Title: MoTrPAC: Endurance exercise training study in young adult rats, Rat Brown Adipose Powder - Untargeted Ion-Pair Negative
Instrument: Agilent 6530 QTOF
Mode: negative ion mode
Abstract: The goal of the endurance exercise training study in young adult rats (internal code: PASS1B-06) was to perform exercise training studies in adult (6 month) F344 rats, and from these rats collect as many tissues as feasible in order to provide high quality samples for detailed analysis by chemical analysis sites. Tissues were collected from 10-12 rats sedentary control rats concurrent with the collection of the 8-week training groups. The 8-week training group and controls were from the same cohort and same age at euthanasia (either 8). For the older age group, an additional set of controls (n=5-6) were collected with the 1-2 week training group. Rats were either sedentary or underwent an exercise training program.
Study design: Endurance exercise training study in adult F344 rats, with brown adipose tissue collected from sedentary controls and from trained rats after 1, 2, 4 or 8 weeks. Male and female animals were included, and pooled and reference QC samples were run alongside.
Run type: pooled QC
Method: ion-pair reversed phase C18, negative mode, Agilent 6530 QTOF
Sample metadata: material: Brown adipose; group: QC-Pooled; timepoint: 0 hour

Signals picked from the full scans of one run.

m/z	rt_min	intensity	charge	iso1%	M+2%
677.343	2.38	5.2e3	-	-	-
766.388	2.38	5.0e3	1	36	50
618.223	2.38	4.8e3	-	-	-
619.332	2.38	4.7e3	-	-	-
447.278	2.38	4.7e3	-	-	-
288.181	2.38	4.7e3	-	-	-
429.103	2.38	4.6e3	-	-	-
607.377	2.38	4.0e3	-	-	-
582.180	2.38	3.9e3	-	-	-
594.337	2.38	3.6e3	-	-	-
594.231	2.38	3.5e3	-	-	-
576.162	2.38	3.4e3	-	-	-
459.228	2.38	3.3e3	-	-	-
600.356	2.38	3.2e3	-	-	-
530.196	2.38	3.1e3	-	-	-
589.258	2.38	3.1e3	-	-	-
618.327	2.38	2.9e3	-	-	-
907.511	2.38	2.9e3	-	-	-
612.300	2.38	2.9e3	-	-	-
720.267	2.38	2.9e3	-	-	-
221.085	2.38	2.8e3	-	-	-
435.240	2.38	2.7e3	-	-	-
601.267	2.38	2.7e3	-	-	-
549.217	2.38	2.7e3	-	-	-
665.305	2.38	2.5e3	-	-	-
561.170	2.38	2.5e3	-	-	-
683.274	2.38	2.5e3	-	-	-
836.439	2.38	2.4e3	-	-	-
753.433	2.38	2.4e3	-	-	-
588.111	2.38	2.4e3	-	-	-
588.320	2.38	2.4e3	-	-	-
517.245	2.38	2.3e3	-	-	-
444.070	2.38	2.2e3	-	-	-
691.295	2.38	2.1e3	-	-	-
676.340	2.38	2.1e3	-	-	-
443.059	2.38	2.0e3	-	-	-
759.349	2.38	2.0e3	-	-	-
742.334	2.38	2.0e3	-	-	-
613.312	2.39	9.8e3	1	25	37
99.926	2.39	9.7e3	-	-	-
453.193	2.39	7.2e3	-	-	-
316.171	2.39	7.0e3	-	-	-
430.223	2.39	6.8e3	1	26	-
536.218	2.39	6.7e3	1	22	51
748.417	2.39	6.6e3	1	23	-
306.052	2.39	6.6e3	-	-	-
542.239	2.39	6.2e3	-	-	-
441.259	2.39	5.8e3	-	-	-
567.191	2.39	5.5e3	-	-	-
754.436	2.39	5.3e3	-	-	-
742.397	2.39	4.7e3	-	-	-
448.194	2.39	4.7e3	-	-	-
379.173	2.39	4.5e3	-	-	-
312.069	2.39	4.4e3	-	-	-
294.201	2.39	4.3e3	-	-	-
594.135	2.39	4.2e3	-	-	-
512.227	2.39	4.2e3	-	-	-
564.182	2.39	4.0e3	-	-	-
689.295	2.39	4.0e3	-	-	-
695.316	2.39	3.9e3	1	37	62
270.005	2.39	3.9e3	-	-	-
760.369	2.39	3.8e3	-	-	-
454.300	2.39	3.7e3	-	-	-
179.056	2.39	3.7e3	-	-	-
600.152	2.39	3.6e3	1	50	-
772.410	2.39	3.6e3	-	-	-
441.057	2.39	3.6e3	-	-	-
389.163	2.39	3.6e3	-	-	-
377.207	2.39	3.6e3	-	-	-
612.202	2.39	3.5e3	1	38	46
462.232	2.39	3.5e3	-	-	-
466.256	2.39	3.2e3	-	-	-
385.141	2.39	3.2e3	-	-	-
624.242	2.39	3.1e3	-	-	-
276.025	2.39	2.9e3	-	-	-
919.467	2.39	2.8e3	-	-	-
544.236	2.39	2.8e3	-	-	-
753.231	2.39	2.8e3	-	-	-
760.455	2.39	2.8e3	-	-	-
583.299	2.39	2.7e3	-	-	-
777.321	2.39	2.7e3	-	-	-
605.162	2.39	2.7e3	-	-	-
701.334	2.39	2.6e3	-	-	-
303.043	2.39	2.6e3	-	-	-
309.064	2.39	2.5e3	-	-	-
523.264	2.39	2.5e3	-	-	-
569.187	2.39	2.3e3	-	-	-
583.237	2.39	2.3e3	-	-	-
735.260	2.39	2.3e3	-	-	-
617.326	2.39	2.3e3	-	-	-
596.133	2.39	2.3e3	-	-	-
450.195	2.39	2.2e3	-	-	-
901.493	2.39	2.2e3	-	-	-
539.232	2.39	2.2e3	-	-	-
621.330	2.39	2.2e3	-	-	-
765.374	2.39	2.2e3	-	-	-
461.233	2.39	2.1e3	-	-	-
626.237	2.39	2.1e3	-	-	-
359.150	2.41	1.0e4	-	-	-
383.143	2.41	8.3e3	-	-	-
402.159	2.41	7.9e3	-	-	-
671.324	2.41	5.4e3	-	-	-
441.153	2.41	5.2e3	-	-	-
277.084	2.41	5.1e3	-	-	-
377.122	2.41	4.9e3	-	-	-
606.271	2.41	4.8e3	-	-	-
530.285	2.41	4.6e3	-	-	-
683.362	2.41	4.4e3	-	-	-
555.235	2.41	4.2e3	-	-	-
430.162	2.41	3.4e3	-	-	-
700.227	2.41	3.0e3	-	-	-
362.000	2.41	3.0e3	-	-	-
771.297	2.41	2.8e3	-	-	-
726.288	2.41	2.8e3	-	-	-
535.202	2.41	2.8e3	-	-	-
458.231	2.41	2.5e3	-	-	-
588.203	2.41	2.5e3	-	-	-
200.057	2.41	2.4e3	-	-	-
135.105	2.41	2.3e3	-	-	-
462.138	2.41	2.3e3	-	-	-
747.304	2.41	2.3e3	-	-	-
753.329	2.41	2.2e3	-	-	-
493.110	2.41	2.2e3	-	-	-
543.129	2.41	2.2e3	-	-	-
702.300	2.41	2.2e3	-	-	-
573.210	2.41	2.1e3	-	-	-
747.214	2.41	2.1e3	-	-	-
391.158	2.41	2.0e3	-	-	-
447.173	2.43	9.5e3	-	-	-
396.139	2.43	8.8e3	-	-	-
114.934	2.43	6.2e3	-	-	-
600.251	2.43	4.6e3	-	-	-
118.928	2.43	4.0e3	-	-	-
111.021	2.43	4.0e3	-	-	-
541.130	2.43	3.9e3	-	-	-
523.158	2.43	3.5e3	-	-	-
471.165	2.43	3.1e3	-	-	-
436.095	2.43	2.9e3	-	-	-
505.089	2.43	2.4e3	-	-	-
430.078	2.43	2.4e3	-	-	-
611.304	2.43	2.3e3	-	-	-
300.115	2.43	2.2e3	-	-	-
388.052	2.44	4.7e3	-	-	-
623.133	2.44	3.3e3	-	-	-
487.089	2.44	2.1e3	-	-	-
464.038	2.44	2.1e3	-	-	-
325.065	2.46	8.7e3	-	-	-
376.099	2.46	6.7e3	-	-	-
100.933	2.46	5.9e3	-	-	-
487.131	2.46	5.2e3	-	-	-
478.142	2.46	3.9e3	-	-	-
629.154	2.46	2.7e3	-	-	-
390.055	2.46	2.7e3	-	-	-
558.079	2.46	2.5e3	-	-	-
352.010	2.46	2.4e3	-	-	-
705.138	2.46	2.1e3	-	-	-
540.103	2.46	2.1e3	-	-	-
359.003	2.48	9.6e3	1	17	-
370.080	2.48	7.3e3	-	-	-
401.052	2.48	3.6e3	-	-	-
458.103	2.48	3.4e3	-	-	-
634.062	2.48	2.8e3	-	-	-
472.055	2.48	2.8e3	-	-	-
546.041	2.48	2.6e3	-	-	-
560.146	2.48	2.4e3	-	-	-
441.006	2.49	4.0e3	-	-	-
423.031	2.49	3.3e3	-	-	-
416.017	2.49	2.9e3	-	-	-
628.043	2.49	2.7e3	-	-	-
494.079	2.49	2.3e3	-	-	-
374.992	2.51	6.4e3	-	-	-
505.030	2.51	2.0e3	-	-	-
400.978	2.53	2.5e3	-	-	-
638.975	2.53	2.2e3	-	-	-
455.995	2.53	2.2e3	-	-	-
576.939	2.54	2.6e3	-	-	-
580.985	2.54	2.6e3	-	-	-
545.013	2.54	2.2e3	-	-	-
632.957	2.54	2.0e3	-	-	-
463.012	2.56	5.4e3	-	-	-
480.985	2.56	5.1e3	-	-	-
456.995	2.56	4.7e3	1	22	-
476.964	2.56	2.8e3	-	-	-
538.994	2.56	2.5e3	-	-	-
482.982	2.56	2.3e3	-	-	-
299.006	2.57	8.5e3	-	-	-
556.971	2.57	5.2e3	1	28	55
538.999	2.57	3.6e3	-	-	-
416.979	2.57	3.3e3	-	-	-
638.971	2.57	2.7e3	-	-	-
429.949	2.57	2.5e3	-	-	-
532.925	2.57	2.2e3	-	-	-
381.009	2.59	7.1e3	1	20	-
398.982	2.59	6.4e3	-	-	-
574.949	2.59	3.7e3	1	41	-
598.956	2.59	3.1e3	1	42	-
505.001	2.59	2.7e3	-	-	-
318.976	2.59	2.2e3	-	-	-
474.968	2.61	5.7e3	-	-	-
316.979	2.61	5.2e3	-	-	-
510.935	2.61	2.3e3	-	-	-
529.924	2.61	2.2e3	-	-	-
562.985	2.62	2.9e3	-	-	-
296.901	2.62	2.1e3	-	-	-
511.952	2.62	2.0e3	-	-	-
518.952	2.64	2.4e3	-	-	-
492.946	2.64	2.2e3	-	-	-
267.935	2.64	2.1e3	-	-	-
410.938	2.67	2.3e3	-	-	-
392.965	2.69	5.0e3	-	-	-
358.946	2.71	3.3e3	-	-	-
452.910	2.71	2.1e3	-	-	-
440.958	2.74	2.0e3	-	-	-
1035.937	2.76	5.6e3	-	-	-
1155.979	2.76	4.0e3	-	-	-
955.972	2.76	3.2e3	-	-	-
1157.974	2.76	2.3e3	-	-	-
276.942	2.81	3.3e3	-	-	-
369.053	2.96	2.7e3	-	-	-
287.051	2.97	3.4e3	-	-	-
327.005	2.97	2.9e3	-	-	-
196.029	2.99	4.8e3	-	-	-
129.061	3.01	6.9e3	-	-	-
305.023	3.02	4.8e3	-	-	-
211.064	3.02	2.2e3	-	-	-
340.994	3.11	3.4e3	-	-	-
232.869	3.14	3.6e3	-	-	-
440.968	3.16	2.7e3	-	-	-
207.045	3.17	7.5e3	-	-	-
158.939	3.21	8.7e3	-	-	-
352.947	3.21	2.3e3	-	-	-
616.933	3.22	2.1e3	-	-	-
434.951	3.26	3.9e3	-	-	-
334.977	3.26	2.7e3	-	-	-
396.876	3.26	2.0e3	-	-	-
592.941	3.26	2.0e3	-	-	-
518.950	3.27	2.6e3	-	-	-
494.936	3.29	2.6e3	-	-	-
534.922	3.29	2.3e3	1	45	79
118.926	3.31	2.7e3	-	-	-
436.948	3.31	2.0e3	-	-	-
492.945	3.32	2.5e3	-	-	-
580.985	3.34	2.4e3	-	-	-
498.983	3.36	4.0e3	-	-	-
814.160	3.36	3.2e3	1	41	-
422.997	3.37	4.9e3	-	-	-
516.955	3.37	4.4e3	-	-	-
558.959	3.37	2.0e3	-	-	-
365.919	3.39	3.9e3	-	-	-
394.961	3.39	2.2e3	-	-	-
522.971	3.39	2.0e3	-	-	-
429.949	3.41	3.4e3	-	-	-
368.925	3.41	2.6e3	-	-	-
236.972	3.47	5.5e3	-	-	-
435.965	3.49	2.2e3	-	-	-
400.980	3.49	2.0e3	-	-	-
189.958	3.52	2.5e3	-	-	-
134.895	3.56	2.4e3	-	-	-
443.036	3.57	7.7e3	1	24	36
249.978	3.57	4.6e3	-	-	-
447.921	3.57	2.4e3	-	-	-
591.074	3.57	2.1e3	-	-	-
557.136	3.59	4.2e3	1	42	-
267.935	3.59	3.8e3	-	-	-
347.946	3.59	3.3e3	-	-	-
406.992	3.59	3.1e3	-	-	-
589.069	3.59	2.4e3	-	-	-
482.981	3.59	2.4e3	-	-	-
425.063	3.61	7.5e3	-	-	-
440.028	3.61	5.1e3	1	31	-
385.010	3.61	4.0e3	1	25	-
465.017	3.61	2.9e3	1	26	47
431.079	3.61	2.7e3	-	-	-
349.077	3.62	8.9e3	1	18	-
633.123	3.62	2.8e3	1	36	-
588.065	3.62	2.7e3	-	-	-
251.974	3.62	2.3e3	-	-	-
638.972	3.62	2.2e3	-	-	-
525.039	3.62	2.1e3	-	-	-
507.066	3.64	4.5e3	1	21	-
383.014	3.64	4.1e3	-	-	-
511.952	3.64	2.7e3	-	-	-
529.924	3.67	2.7e3	-	-	-
168.028	3.74	2.7e3	-	-	-
537.027	3.74	2.4e3	-	-	-
346.011	3.76	6.0e3	-	-	-
320.098	3.76	4.5e3	-	-	-
337.063	3.76	3.8e3	1	22	-
349.019	3.77	6.6e3	1	24	46
151.063	3.77	5.2e3	-	-	-
115.921	3.77	5.2e3	-	-	-
227.961	3.77	2.5e3	-	-	-
366.999	3.79	9.3e3	1	29	-
132.923	3.79	6.7e3	-	-	-
215.961	3.79	6.2e3	-	-	-
201.981	3.79	4.4e3	1	19	-
353.028	3.79	4.3e3	-	-	-
100.933	3.79	2.1e3	-	-	-
515.046	3.81	3.6e3	1	49	20
128.035	3.81	2.8e3	-	-	-
347.017	3.81	2.8e3	-	-	-
336.063	3.81	2.4e3	-	-	-
102.056	3.82	4.4e3	-	-	-
522.062	3.84	2.3e3	-	-	-
436.109	3.86	4.9e3	1	18	-
467.038	3.86	2.6e3	1	36	-
371.000	3.86	2.6e3	-	-	-
440.029	3.86	2.0e3	-	-	-
117.929	3.87	3.2e3	-	-	-
443.035	3.87	2.4e3	-	-	-
261.987	3.87	2.0e3	-	-	-
425.064	3.89	2.0e3	-	-	-
216.854	3.91	4.8e3	-	-	-
130.945	3.96	4.6e3	-	-	-
340.994	3.96	2.6e3	-	-	-
368.924	3.96	2.3e3	-	-	-
394.961	3.96	2.2e3	-	-	-
159.940	3.96	2.1e3	-	-	-
534.929	3.96	2.1e3	-	-	-
267.935	3.97	4.7e3	1	26	-
416.979	3.97	3.1e3	-	-	-
482.983	3.97	2.1e3	-	-	-
299.006	3.99	6.6e3	-	-	-
316.979	3.99	4.0e3	-	-	-
511.952	3.99	3.6e3	-	-	-
232.976	3.99	2.4e3	-	-	-
611.926	3.99	2.3e3	-	-	-
480.985	4.01	3.5e3	-	-	-
556.970	4.01	3.5e3	-	-	-
498.983	4.01	3.4e3	-	-	-
392.965	4.02	4.1e3	-	-	-
367.915	4.02	2.8e3	-	-	-
638.972	4.02	2.3e3	-	-	-
494.938	4.02	2.2e3	-	-	-
412.934	4.02	2.2e3	-	-	-
289.883	4.02	2.1e3	-	-	-
474.968	4.04	5.0e3	1	17	-
516.955	4.04	3.2e3	-	-	-
456.996	4.04	3.2e3	-	-	-
455.995	4.04	2.7e3	-	-	-
400.979	4.04	2.1e3	-	-	-
141.017	4.06	7.3e3	-	-	-
434.951	4.06	2.5e3	-	-	-
574.953	4.06	2.3e3	-	-	-
449.915	4.06	2.1e3	-	-	-
429.949	4.09	4.5e3	-	-	-
435.966	4.09	3.0e3	-	-	-
576.940	4.09	2.6e3	-	-	-
353.964	4.09	2.5e3	-	-	-
492.944	4.09	2.1e3	-	-	-
199.851	4.11	2.1e3	-	-	-
244.014	4.14	2.1e3	-	-	-
381.009	4.15	4.4e3	-	-	-
236.972	4.15	4.4e3	-	-	-
347.947	4.15	4.0e3	-	-	-
398.982	4.17	5.3e3	-	-	-
232.870	4.17	2.9e3	-	-	-
492.951	4.17	2.2e3	-	-	-
531.921	4.17	2.2e3	-	-	-
368.921	4.17	2.2e3	-	-	-
574.947	4.19	2.5e3	-	-	-
422.997	4.20	2.8e3	-	-	-
476.966	4.20	2.5e3	-	-	-
463.013	4.20	2.4e3	-	-	-
598.957	4.20	2.1e3	-	-	-
318.976	4.20	2.1e3	-	-	-
374.993	4.22	4.6e3	-	-	-
529.925	4.22	4.2e3	-	-	-
447.922	4.22	3.8e3	-	-	-
605.909	4.22	2.2e3	-	-	-
440.074	4.22	2.2e3	-	-	-
400.018	4.22	2.1e3	-	-	-
282.085	4.24	3.4e3	-	-	-
118.926	4.25	2.8e3	-	-	-
303.015	4.30	3.2e3	-	-	-
136.044	4.30	2.6e3	-	-	-
287.050	4.32	6.2e3	-	-	-
132.030	4.32	6.2e3	-	-	-
231.956	4.32	4.7e3	-	-	-
317.980	4.32	4.2e3	-	-	-
321.993	4.32	2.9e3	-	-	-
115.921	4.32	2.8e3	-	-	-
325.000	4.32	2.6e3	-	-	-
440.066	4.32	2.5e3	-	-	-
320.987	4.32	2.3e3	-	-	-
307.028	4.32	2.3e3	-	-	-
200.973	4.32	2.2e3	-	-	-
291.063	4.34	3.2e3	-	-	-
436.052	4.34	2.9e3	-	-	-
229.998	4.37	3.2e3	-	-	-
386.987	4.37	2.0e3	-	-	-
199.851	4.40	2.7e3	-	-	-
374.993	4.47	4.3e3	-	-	-
474.967	4.47	3.7e3	-	-	-
492.944	4.47	2.3e3	-	-	-
516.955	4.47	2.2e3	-	-	-
574.947	4.47	2.0e3	1	53	-
392.966	4.49	4.3e3	-	-	-
398.982	4.49	4.2e3	-	-	-
316.979	4.49	3.9e3	-	-	-
